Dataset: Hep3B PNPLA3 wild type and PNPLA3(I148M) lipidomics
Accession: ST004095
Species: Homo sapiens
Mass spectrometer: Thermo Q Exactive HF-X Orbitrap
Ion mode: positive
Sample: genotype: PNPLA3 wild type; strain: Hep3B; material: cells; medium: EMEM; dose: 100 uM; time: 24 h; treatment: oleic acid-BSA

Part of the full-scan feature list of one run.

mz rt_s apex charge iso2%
883.7142 1228 6.0e6 1 -
1687.4802 1228 4.6e6 - -
1712.4952 1228 3.3e6 1 -
1796.5722 1228 3.1e6 - -
870.2470 1228 2.5e6 - -
855.4221 1228 2.3e6 - -
617.5498 1228 2.1e6 - -
215.6982 1228 2.0e6 - -
666.6587 1228 1.8e6 - -
215.6924 1228 1.7e6 - -
667.6127 1229 4.4e6 1 -
893.8027 1229 2.2e6 - -
526.4312 1229 1.7e6 - -
302.7945 1229 1.3e6 - -
551.5032 1230 7.7e6 1 -
857.6995 1230 2.7e6 - -
719.6484 1230 1.3e6 - -
1629.4918 1231 4.4e6 1 -
1800.5944 1231 3.1e6 1 -
701.6543 1231 1.2e6 - -
1823.5995 1232 5.2e6 1 98
666.6018 1232 2.4e6 - -
815.7082 1232 2.1e6 - -
614.4828 1232 1.9e6 - -
615.5341 1232 1.9e6 - -
313.3207 1232 1.4e6 - -
523.4723 1232 1.4e6 - -
999.7773 1233 7.1e6 1 26
961.8212 1233 5.2e6 1 -
1862.6200 1233 4.4e6 - -
745.6566 1233 4.3e6 1 -
1849.6130 1233 3.9e6 1 93
723.6001 1233 2.5e6 - -
663.4531 1233 2.3e6 - -
1835.6021 1233 2.3e6 1 -
1875.6327 1233 1.7e6 1 95
969.9637 1234 4.2e6 - -
1020.8916 1234 4.0e6 1 -
1019.8783 1234 3.1e6 - -
244.7073 1234 2.0e6 - -
718.6459 1234 1.9e6 - -
244.7147 1234 1.7e6 - -
992.8647 1234 1.6e6 - -
978.2893 1234 1.6e6 - -
244.9582 1234 1.4e6 - -
556.4420 1234 1.1e6 - -
244.9651 1234 1.1e6 - -
665.6546 1234 3.6e6 - -
683.6574 1234 1.8e6 - -
482.4052 1234 1.3e6 - -
964.9100 1234 1.3e6 - -
1008.8586 1235 7.6e6 1 -
973.7619 1235 5.6e6 1 -
935.8032 1235 5.5e6 1 -
653.5504 1235 5.3e6 1 -
1861.6166 1235 4.0e6 - -
657.5922 1235 3.8e6 - -
994.8748 1235 3.6e6 - -
993.8602 1235 2.7e6 - -
985.8822 1235 2.6e6 - -
238.2035 1235 1.8e6 - -
238.2104 1235 1.3e6 - -
1863.6271 1236 6.3e6 1 44
1786.5910 1236 4.3e6 - -
699.6024 1236 3.5e6 - -
961.4847 1236 3.2e6 - -
419.3152 1236 1.6e6 - -
570.4575 1237 1.9e6 - -
824.7686 1238 6.8e6 1 -
923.7446 1238 6.4e6 - -
944.8605 1238 5.7e6 1 -
1600.4050 1238 5.1e6 - -
225.6996 1239 5.6e6 - -
885.7898 1239 5.4e6 - -
225.9570 1239 3.3e6 - -
1815.6162 1239 3.1e6 - -
1785.5842 1240 5.2e6 - -
902.3223 1240 4.5e6 - -
911.8226 1241 7.1e6 - -
225.7064 1241 4.8e6 - -
225.9507 1241 3.2e6 - -
631.5650 1241 2.5e6 - -
214.3516 1242 6.1e6 - -
219.4472 1243 2.8e6 - -
859.7701 1243 2.8e6 - -
219.4524 1243 2.7e6 - -
302.7902 1243 2.7e6 - -
870.2484 1243 6.8e6 - -
885.4592 1243 6.1e6 - -
219.1959 1243 4.3e6 - -
219.2021 1243 3.6e6 - -
843.5726 1245 6.5e6 - -
858.0906 1245 5.7e6 - -
844.5658 1245 4.2e6 - -
933.8311 1245 3.7e6 - -
212.6980 1245 3.0e6 - -
1715.5112 1246 3.2e6 - -
212.9432 1246 2.4e6 - -
881.8020 1246 2.2e6 - -
1690.4992 1246 1.6e6 - -
575.5029 1247 6.3e6 1 -
606.5540 1247 5.3e6 - -
992.8654 1247 4.1e6 - -
212.6923 1247 2.7e6 - -
883.7617 1247 2.5e6 - -
668.6165 1247 2.3e6 - -
629.5500 1248 8.4e6 1 -
829.7244 1248 7.6e6 1 -
580.5383 1248 5.4e6 - -
523.4716 1248 5.4e6 - -
601.5189 1248 5.2e6 1 -
666.6007 1248 2.8e6 - -
1697.5545 1249 8.2e6 1 63
1813.6175 1249 7.2e6 1 -
914.8167 1249 6.5e6 1 -
902.9210 1249 5.2e6 - -
903.7162 1249 2.8e6 - -
225.7057 1249 1.4e6 - -
1775.5992 1250 7.8e6 1 92
882.7606 1250 5.8e6 - -
932.8319 1250 4.5e6 - -
1671.5377 1250 2.9e6 1 -
923.7451 1250 2.5e6 - -
655.5662 1250 1.9e6 - -
384.3254 1250 1.1e6 - -
1031.8825 1251 1.6e6 - -
701.6542 1251 1.2e6 - -
1839.6326 1251 4.0e6 1 83
1865.6446 1251 3.7e6 1 46
419.3149 1251 1.4e6 - -
985.8185 1252 6.3e6 - -
681.5815 1252 3.4e6 - -
687.6303 1252 2.9e6 - -
313.3209 1252 1.5e6 - -
862.7846 1253 8.6e6 1 -
1879.6634 1253 4.3e6 1 -
1892.6637 1253 3.0e6 - -
841.7960 1253 2.4e6 - -
666.6577 1253 2.3e6 - -
1011.8809 1253 1.6e6 - -
1827.6315 1254 8.2e6 1 85
1801.6166 1254 8.1e6 1 73
972.8562 1254 6.8e6 1 -
1853.6472 1254 6.5e6 1 84
933.7870 1254 5.3e6 1 24
959.8013 1254 4.3e6 1 30
589.5188 1254 3.8e6 1 -
690.6176 1254 3.7e6 - -
631.5649 1254 3.6e6 - -
937.7616 1254 3.5e6 1 -
937.8188 1254 1.4e6 - -
229.2038 1254 1.4e6 - -
229.2098 1254 1.2e6 - -
1794.5732 1255 2.7e6 1 -
911.7450 1256 5.5e6 1 -
891.9019 1256 4.3e6 - -
1768.5596 1256 3.9e6 1 -
891.9522 1256 2.2e6 - -
222.9567 1256 1.5e6 - -
873.7920 1256 1.5e6 1 -
978.8480 1257 8.7e6 1 -
891.7167 1257 5.1e6 - -
274.2738 1257 2.6e6 - -
222.6998 1257 2.2e6 - -
222.7063 1257 1.8e6 - -
1589.4197 1257 1.7e6 1 -
700.6062 1257 1.6e6 - -
222.9507 1257 1.5e6 - -
746.5625 1257 1.3e6 - -
890.3115 1257 1.1e6 - -
898.6364 1258 3.6e6 - -
883.0990 1258 3.5e6 - -
899.6523 1258 2.2e6 - -
849.7770 1258 9.3e5 - -
703.6255 1259 6.8e6 - -
563.5030 1259 5.6e6 1 -
1742.5356 1259 3.5e6 1 80
865.9027 1259 3.4e6 - -
1716.5245 1259 2.8e6 1 -
1563.3993 1259 2.1e6 1 -
216.1961 1259 1.9e6 - -
216.2021 1259 1.5e6 - -
216.4472 1259 1.4e6 - -
885.7310 1259 5.5e6 1 -
716.6322 1259 2.9e6 1 -
1856.6581 1259 2.6e6 - -
718.6447 1259 2.6e6 - -
967.8798 1259 2.3e6 - -
724.6047 1259 1.9e6 - -
553.5092 1259 8.9e5 - -
1685.5538 1260 8.1e6 1 65
1011.8325 1260 4.4e6 1 34
1062.9055 1260 2.8e6 1 -
658.5955 1260 1.9e6 - -
760.5825 1260 1.2e6 - -
1051.9156 1260 1.1e6 - -
580.5376 1260 9.9e5 - -
952.8332 1261 6.2e6 1 -
933.7881 1261 4.5e6 - -
895.8159 1261 3.3e6 - -
